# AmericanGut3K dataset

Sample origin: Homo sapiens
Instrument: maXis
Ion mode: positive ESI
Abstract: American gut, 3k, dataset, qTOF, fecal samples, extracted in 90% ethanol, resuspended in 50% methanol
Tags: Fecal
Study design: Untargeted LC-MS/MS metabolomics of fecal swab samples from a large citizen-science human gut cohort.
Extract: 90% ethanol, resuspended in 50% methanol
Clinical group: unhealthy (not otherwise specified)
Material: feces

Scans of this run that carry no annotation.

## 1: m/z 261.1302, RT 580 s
261.130 Th, 999
175.062 Th, 262
162.099 Th, 79
204.062 Th, 61
243.128 Th, 61
179.090 Th, 55
190.070 Th, 55
195.101 Th, 55
90.974 Th, 52
203.094 Th, 49

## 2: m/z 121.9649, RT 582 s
121.964 Th, 999
122.096 Th, 118
122.071 Th, 110
122.055 Th, 47

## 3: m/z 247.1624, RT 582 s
124.086 Th, 999
247.166 Th, 343
124.034 Th, 90
229.138 Th, 71
123.966 Th, 65
206.139 Th, 53
189.114 Th, 48
125.094 Th, 40
148.090 Th, 40
201.104 Th, 40
231.148 Th, 33
161.069 Th, 31

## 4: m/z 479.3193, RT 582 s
479.326 Th, 999
98.984 Th, 254
311.140 Th, 98
313.140 Th, 75
424.413 Th, 73
159.126 Th, 65
468.210 Th, 65
242.303 Th, 63
477.317 Th, 63
97.028 Th, 59
256.303 Th, 57
296.063 Th, 53
477.254 Th, 51
96.090 Th, 49
229.100 Th, 47
341.269 Th, 47
359.221 Th, 47
477.422 Th, 47

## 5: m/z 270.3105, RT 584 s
230.136 Th, 999
225.093 Th, 888
110.072 Th, 860

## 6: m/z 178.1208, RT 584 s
178.121 Th, 999
119.049 Th, 235
91.055 Th, 108
137.100 Th, 73
132.088 Th, 61
136.086 Th, 55
120.056 Th, 47

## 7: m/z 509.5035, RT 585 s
254.248 Th, 999
509.507 Th, 616
282.281 Th, 353
271.279 Th, 229
283.273 Th, 214
187.821 Th, 181
142.067 Th, 139
255.254 Th, 133
299.323 Th, 133
226.214 Th, 130
507.315 Th, 130
283.178 Th, 118
133.088 Th, 112
171.035 Th, 109
506.329 Th, 100
289.105 Th, 97
502.800 Th, 87
253.241 Th, 81

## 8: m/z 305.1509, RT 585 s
213.243 Th, 999
155.029 Th, 764
230.082 Th, 647
168.033 Th, 608
212.241 Th, 568
303.126 Th, 529
91.054 Th, 509
259.144 Th, 509
80.946 Th, 412

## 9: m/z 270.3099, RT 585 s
196.089 Th, 999
101.071 Th, 888
88.073 Th, 861
149.081 Th, 861
207.932 Th, 749
254.114 Th, 722
213.110 Th, 666
147.952 Th, 639
146.056 Th, 611
124.088 Th, 583
231.124 Th, 500

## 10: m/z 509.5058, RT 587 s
509.499 Th, 999
282.278 Th, 934
254.245 Th, 876
283.281 Th, 318
226.220 Th, 212
253.261 Th, 164
310.309 Th, 157
255.248 Th, 147
505.713 Th, 140
271.275 Th, 137
507.284 Th, 133
507.355 Th, 123
284.266 Th, 116
172.054 Th, 106
325.135 Th, 103
285.139 Th, 92
300.313 Th, 79
306.976 Th, 75

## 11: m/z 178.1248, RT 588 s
178.122 Th, 999
119.050 Th, 142
121.065 Th, 132
91.052 Th, 120
150.068 Th, 75
96.052 Th, 53
135.032 Th, 47
111.054 Th, 43

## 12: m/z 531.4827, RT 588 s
101.069 Th, 999
529.556 Th, 866
90.974 Th, 844
529.342 Th, 799
308.191 Th, 777
488.932 Th, 666
229.963 Th, 621
185.051 Th, 555
221.109 Th, 533
272.960 Th, 533
480.318 Th, 533
193.994 Th, 511
323.184 Th, 511
261.228 Th, 488
363.007 Th, 488
448.983 Th, 488
483.444 Th, 466
485.361 Th, 466

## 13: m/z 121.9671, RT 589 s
121.966 Th, 999
95.066 Th, 29

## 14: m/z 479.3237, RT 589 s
479.323 Th, 999
311.137 Th, 153
124.939 Th, 126
98.982 Th, 124
435.357 Th, 100
431.349 Th, 93
119.082 Th, 79
419.243 Th, 69
159.040 Th, 60
462.108 Th, 60
476.438 Th, 57
116.994 Th, 55
459.284 Th, 52
393.021 Th, 50
476.287 Th, 50
477.303 Th, 50
396.973 Th, 48
419.274 Th, 48

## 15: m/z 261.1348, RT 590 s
175.061 Th, 999
147.068 Th, 438
176.066 Th, 348
204.104 Th, 292
221.157 Th, 269

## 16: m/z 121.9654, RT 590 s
121.965 Th, 999
122.072 Th, 170
122.099 Th, 139

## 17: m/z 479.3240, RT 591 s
479.323 Th, 999
98.984 Th, 283
311.134 Th, 117
124.936 Th, 89
315.096 Th, 87
435.361 Th, 68
436.372 Th, 51
460.424 Th, 49
438.367 Th, 47
477.330 Th, 47
90.973 Th, 45
312.134 Th, 45
175.059 Th, 43
242.942 Th, 43
421.255 Th, 41
459.801 Th, 41
466.372 Th, 41
477.401 Th, 40

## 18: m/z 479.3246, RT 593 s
479.323 Th, 999
311.132 Th, 100
98.983 Th, 64
124.938 Th, 52
312.135 Th, 40
435.354 Th, 33
157.099 Th, 30
311.298 Th, 30
184.886 Th, 29
166.055 Th, 28
392.984 Th, 27
293.094 Th, 25
82.944 Th, 24
267.176 Th, 24
420.233 Th, 23
87.034 Th, 21
411.038 Th, 21
410.988 Th, 19

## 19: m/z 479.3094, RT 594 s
98.983 Th, 999
124.937 Th, 668
311.138 Th, 337
119.090 Th, 242
433.389 Th, 216
435.355 Th, 204
167.066 Th, 191
253.916 Th, 191
430.390 Th, 185
133.086 Th, 165
267.169 Th, 159
283.261 Th, 159
354.969 Th, 146
431.338 Th, 140
441.948 Th, 140
90.976 Th, 134
311.296 Th, 127
411.212 Th, 127

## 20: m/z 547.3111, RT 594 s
479.322 Th, 999
545.413 Th, 252
309.144 Th, 134
544.434 Th, 128
131.077 Th, 118
185.042 Th, 115
309.226 Th, 103
544.388 Th, 103
280.267 Th, 93
480.330 Th, 93
165.072 Th, 81
156.077 Th, 78
349.249 Th, 78
497.327 Th, 78
545.539 Th, 75
238.091 Th, 68
545.337 Th, 68
163.075 Th, 62

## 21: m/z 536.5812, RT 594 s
282.281 Th, 999
101.069 Th, 666
479.317 Th, 600
520.509 Th, 591
265.271 Th, 525
284.299 Th, 391
475.291 Th, 374
299.304 Th, 333
534.508 Th, 283
532.882 Th, 275
235.239 Th, 258
490.416 Th, 250
534.609 Th, 250
222.971 Th, 241
534.287 Th, 241
388.253 Th, 233
140.083 Th, 225
481.276 Th, 225

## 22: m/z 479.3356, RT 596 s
98.985 Th, 999
311.140 Th, 460
85.027 Th, 371
419.261 Th, 359
240.974 Th, 337
177.095 Th, 303
267.170 Th, 269
319.075 Th, 269
476.206 Th, 269
431.337 Th, 236
421.259 Th, 225
465.337 Th, 225
476.473 Th, 225
361.167 Th, 202
353.267 Th, 191
334.849 Th, 180
434.890 Th, 180

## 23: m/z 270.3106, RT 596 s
230.138 Th, 999
85.100 Th, 750
148.090 Th, 558
253.271 Th, 382
211.041 Th, 338
231.116 Th, 323
268.254 Th, 294
174.063 Th, 265

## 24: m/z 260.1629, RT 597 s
260.165 Th, 999
90.976 Th, 149
175.059 Th, 72
147.065 Th, 59
217.070 Th, 37
124.085 Th, 32
189.093 Th, 23

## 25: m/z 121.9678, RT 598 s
121.966 Th, 999
104.134 Th, 63
91.055 Th, 51
98.949 Th, 45
103.955 Th, 40

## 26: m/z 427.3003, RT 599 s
427.304 Th, 999
380.308 Th, 152
175.149 Th, 105
234.173 Th, 105
337.215 Th, 79
424.449 Th, 79
410.429 Th, 76
143.097 Th, 73
147.118 Th, 70
229.194 Th, 70
397.377 Th, 70
425.454 Th, 67
268.095 Th, 57
425.248 Th, 57
165.053 Th, 54
338.215 Th, 54

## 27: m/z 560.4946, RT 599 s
558.464 Th, 999
87.040 Th, 656
117.094 Th, 641
165.088 Th, 492
139.013 Th, 477
456.287 Th, 433
128.065 Th, 418
515.306 Th, 418
557.403 Th, 403
429.352 Th, 388
266.062 Th, 373
329.169 Th, 358
469.324 Th, 358
478.987 Th, 358
496.310 Th, 358
125.066 Th, 343
512.499 Th, 343
91.092 Th, 328

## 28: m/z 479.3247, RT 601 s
479.324 Th, 999
311.137 Th, 67
477.035 Th, 49
124.934 Th, 48
477.307 Th, 48
436.363 Th, 42
179.102 Th, 36
314.979 Th, 36
98.984 Th, 34
432.357 Th, 34
278.203 Th, 32
172.981 Th, 31
265.097 Th, 30
267.106 Th, 29
109.101 Th, 28
267.221 Th, 26
420.247 Th, 26
294.097 Th, 25

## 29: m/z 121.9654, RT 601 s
121.966 Th, 999
91.053 Th, 60
105.075 Th, 56
108.070 Th, 56
83.059 Th, 39

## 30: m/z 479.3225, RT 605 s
479.321 Th, 999
98.985 Th, 249
435.368 Th, 99
390.453 Th, 51
283.167 Th, 46
159.115 Th, 45
311.133 Th, 45
119.090 Th, 43
170.960 Th, 42
440.857 Th, 40
288.933 Th, 37
124.935 Th, 34
226.950 Th, 34
477.332 Th, 34
175.038 Th, 31
283.232 Th, 31
343.050 Th, 31
258.962 Th, 29

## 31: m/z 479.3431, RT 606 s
98.985 Th, 999
311.138 Th, 500
435.355 Th, 469
311.104 Th, 377
174.057 Th, 284
413.112 Th, 284
124.936 Th, 254
253.108 Th, 254
461.024 Th, 254
173.017 Th, 246
217.924 Th, 231
310.183 Th, 223
441.841 Th, 223
226.960 Th, 215
333.094 Th, 192
242.927 Th, 184
82.946 Th, 169
436.082 Th, 161

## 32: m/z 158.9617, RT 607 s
90.975 Th, 999
134.069 Th, 59

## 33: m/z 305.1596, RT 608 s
305.157 Th, 999
212.236 Th, 114
168.042 Th, 58
140.104 Th, 56
241.141 Th, 55
92.056 Th, 51
158.960 Th, 47
274.113 Th, 46
236.987 Th, 39
170.031 Th, 35
237.073 Th, 35
276.176 Th, 33
219.134 Th, 30

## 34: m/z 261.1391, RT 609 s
175.060 Th, 999
188.074 Th, 742
189.076 Th, 621
172.054 Th, 530
90.978 Th, 515
203.118 Th, 424
124.085 Th, 409
248.082 Th, 288
203.060 Th, 257

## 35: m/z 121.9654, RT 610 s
121.965 Th, 999
81.060 Th, 42

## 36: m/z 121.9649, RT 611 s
121.965 Th, 999
106.027 Th, 55

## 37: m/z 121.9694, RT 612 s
80.932 Th, 999

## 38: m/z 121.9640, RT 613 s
121.965 Th, 999
105.072 Th, 62
98.949 Th, 36

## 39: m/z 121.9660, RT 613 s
121.965 Th, 999
122.095 Th, 215

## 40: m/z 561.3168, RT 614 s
559.385 Th, 999
561.324 Th, 942
559.515 Th, 317
558.502 Th, 146
283.290 Th, 129
90.977 Th, 101
495.435 Th, 96
558.450 Th, 94
124.079 Th, 82
169.044 Th, 82
521.257 Th, 80
174.093 Th, 78
458.294 Th, 78
308.965 Th, 75
137.009 Th, 73
198.975 Th, 73
503.331 Th, 71
495.285 Th, 66

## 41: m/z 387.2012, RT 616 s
387.196 Th, 999
385.291 Th, 304
385.252 Th, 273
341.201 Th, 174
318.998 Th, 101
183.026 Th, 86
301.109 Th, 70
304.976 Th, 67
168.036 Th, 63
385.150 Th, 60
203.169 Th, 57
225.113 Th, 54

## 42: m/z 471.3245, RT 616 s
471.330 Th, 999
468.428 Th, 76
89.058 Th, 73
468.368 Th, 73
349.160 Th, 71
386.982 Th, 69
395.259 Th, 59
468.544 Th, 59
234.028 Th, 56
165.086 Th, 51
469.355 Th, 51
170.029 Th, 44
137.132 Th, 42
226.951 Th, 42
232.213 Th, 42
469.304 Th, 42
191.174 Th, 39

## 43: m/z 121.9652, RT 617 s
121.964 Th, 999
103.955 Th, 48
82.064 Th, 41
98.937 Th, 37
80.938 Th, 32

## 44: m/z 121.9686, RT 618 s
121.966 Th, 999
107.070 Th, 42
108.069 Th, 26

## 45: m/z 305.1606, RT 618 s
91.051 Th, 999
212.238 Th, 680
223.798 Th, 457
170.031 Th, 446
87.975 Th, 329
80.947 Th, 308
169.033 Th, 276
160.077 Th, 266
147.017 Th, 255
150.066 Th, 234
173.019 Th, 234
303.188 Th, 234
155.962 Th, 213
168.029 Th, 213
246.993 Th, 202
190.019 Th, 170

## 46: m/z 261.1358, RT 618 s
175.061 Th, 999
124.086 Th, 534
188.066 Th, 255
175.115 Th, 232

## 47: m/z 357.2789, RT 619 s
357.280 Th, 999
261.184 Th, 98
355.247 Th, 92
215.182 Th, 84
355.279 Th, 83
80.946 Th, 75
147.113 Th, 67
177.160 Th, 58
201.162 Th, 57
163.147 Th, 55
195.137 Th, 55
175.153 Th, 51
221.157 Th, 51
161.131 Th, 50
181.121 Th, 47
343.042 Th, 44
147.019 Th, 42
142.094 Th, 41

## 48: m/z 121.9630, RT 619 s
121.965 Th, 999
105.070 Th, 23

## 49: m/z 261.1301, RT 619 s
261.130 Th, 999
146.058 Th, 174
90.976 Th, 54
175.058 Th, 51
176.068 Th, 51
172.037 Th, 48

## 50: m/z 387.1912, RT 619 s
385.298 Th, 999
341.197 Th, 305
385.241 Th, 215
192.086 Th, 191
340.230 Th, 132
147.119 Th, 120
304.984 Th, 102
371.219 Th, 96

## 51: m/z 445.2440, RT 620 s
443.331 Th, 999
341.192 Th, 331
228.230 Th, 244
443.220 Th, 223
399.227 Th, 187
409.250 Th, 187
401.247 Th, 158
165.086 Th, 151
400.223 Th, 151
343.223 Th, 144
442.374 Th, 144
149.041 Th, 115

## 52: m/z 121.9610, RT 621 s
121.965 Th, 999
122.096 Th, 72
121.928 Th, 45

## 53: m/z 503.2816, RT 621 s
503.281 Th, 999
457.281 Th, 276
501.385 Th, 155
437.190 Th, 99
501.345 Th, 87
468.310 Th, 82
312.284 Th, 75
457.251 Th, 75
90.984 Th, 70
501.294 Th, 68
190.008 Th, 58
298.968 Th, 56
200.109 Th, 51
457.409 Th, 48
168.076 Th, 46
366.989 Th, 46

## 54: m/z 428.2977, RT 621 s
305.115 Th, 999
233.037 Th, 973
329.175 Th, 841
215.191 Th, 631
366.406 Th, 631
386.972 Th, 605
412.968 Th, 578
190.908 Th, 473
307.156 Th, 473
381.260 Th, 473
410.434 Th, 447
228.225 Th, 421

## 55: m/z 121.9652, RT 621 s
121.966 Th, 999
91.093 Th, 45
105.066 Th, 36

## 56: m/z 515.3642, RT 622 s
513.419 Th, 999
146.119 Th, 417
263.956 Th, 392
513.330 Th, 379
381.111 Th, 316
256.262 Th, 303
345.817 Th, 278
430.192 Th, 278
429.249 Th, 266
367.425 Th, 253
445.224 Th, 240
468.401 Th, 240
302.824 Th, 228
512.463 Th, 228
161.925 Th, 215
479.305 Th, 215
512.383 Th, 215

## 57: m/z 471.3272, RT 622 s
471.328 Th, 999
469.216 Th, 154
423.293 Th, 112
450.385 Th, 112
96.916 Th, 89
145.078 Th, 83
468.568 Th, 81
168.037 Th, 78
400.997 Th, 73
464.902 Th, 70
216.971 Th, 68
306.119 Th, 68
469.352 Th, 68
424.970 Th, 65
468.383 Th, 65
468.259 Th, 60
427.273 Th, 55
240.968 Th, 52

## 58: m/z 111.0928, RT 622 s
111.091 Th, 999
110.072 Th, 179
111.056 Th, 46

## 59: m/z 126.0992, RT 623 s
124.085 Th, 999
108.080 Th, 463
110.032 Th, 463
84.080 Th, 333
109.074 Th, 333

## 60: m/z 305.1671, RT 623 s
212.234 Th, 999
91.053 Th, 750
168.038 Th, 728
191.020 Th, 597
303.140 Th, 434
247.177 Th, 391
109.100 Th, 380
213.237 Th, 348
95.972 Th, 272
170.033 Th, 261
212.196 Th, 217
281.967 Th, 217
190.021 Th, 196

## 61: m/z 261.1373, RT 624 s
244.110 Th, 999
175.129 Th, 937
217.208 Th, 843
187.919 Th, 780
230.120 Th, 718
187.162 Th, 687

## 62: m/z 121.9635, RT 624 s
121.965 Th, 999
83.062 Th, 26
94.064 Th, 20
82.064 Th, 19

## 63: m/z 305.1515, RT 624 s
190.018 Th, 999
212.238 Th, 746
303.142 Th, 720
303.310 Th, 479
175.109 Th, 400
147.012 Th, 346
92.057 Th, 320
227.129 Th, 307
213.245 Th, 293
91.057 Th, 280
246.981 Th, 253
168.034 Th, 240
170.029 Th, 240

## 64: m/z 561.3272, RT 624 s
559.383 Th, 999
559.520 Th, 457
558.458 Th, 164
515.326 Th, 131
559.329 Th, 125
204.130 Th, 115
559.228 Th, 115
152.002 Th, 112
479.325 Th, 112
227.093 Th, 102
158.966 Th, 99
248.184 Th, 95
457.277 Th, 92
90.976 Th, 89
126.065 Th, 89
425.220 Th, 89
522.567 Th, 89
542.777 Th, 89

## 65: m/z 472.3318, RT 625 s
472.326 Th, 999
469.400 Th, 575
337.150 Th, 434
446.435 Th, 369
109.104 Th, 326
216.922 Th, 272
302.012 Th, 261
204.994 Th, 239
340.064 Th, 217
236.059 Th, 206
431.796 Th, 196
168.033 Th, 185

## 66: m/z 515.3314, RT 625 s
158.969 Th, 999
278.957 Th, 929
207.887 Th, 883
226.953 Th, 697
292.192 Th, 697
513.274 Th, 697
179.127 Th, 651
479.317 Th, 628
256.259 Th, 604
91.052 Th, 581
497.377 Th, 534
469.320 Th, 465
512.497 Th, 418
513.522 Th, 395
470.319 Th, 372

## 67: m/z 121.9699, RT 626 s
98.950 Th, 999
82.935 Th, 870
108.943 Th, 644

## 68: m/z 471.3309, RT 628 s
471.328 Th, 999
123.124 Th, 108
430.997 Th, 82
148.006 Th, 79
301.145 Th, 79
469.230 Th, 74
301.012 Th, 72
468.230 Th, 72
239.145 Th, 69
468.412 Th, 69
233.062 Th, 67
345.240 Th, 67
427.250 Th, 67
227.026 Th, 64
227.195 Th, 64
452.965 Th, 64
260.183 Th, 61
291.071 Th, 61

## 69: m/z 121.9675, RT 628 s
121.966 Th, 999
103.947 Th, 37

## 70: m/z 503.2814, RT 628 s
503.285 Th, 999
501.380 Th, 166
457.278 Th, 129
437.239 Th, 90
393.255 Th, 83
263.059 Th, 73
458.278 Th, 68
170.026 Th, 66
457.245 Th, 66
133.087 Th, 63
331.021 Th, 61
501.195 Th, 61
162.996 Th, 56
501.536 Th, 54
438.217 Th, 51
147.011 Th, 49
298.885 Th, 49
338.182 Th, 49

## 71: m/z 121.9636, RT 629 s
121.966 Th, 999
108.945 Th, 32

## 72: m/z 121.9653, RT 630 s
121.965 Th, 999
122.081 Th, 34
122.035 Th, 24

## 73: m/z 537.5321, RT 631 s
282.279 Th, 999
537.536 Th, 444
299.303 Th, 182
416.301 Th, 128
283.293 Th, 124
489.812 Th, 90
477.253 Th, 76
281.313 Th, 64
399.968 Th, 64
520.527 Th, 62
535.349 Th, 62
101.070 Th, 60
171.993 Th, 50
177.044 Th, 50
467.249 Th, 48
271.154 Th, 46
325.079 Th, 46
535.520 Th, 46
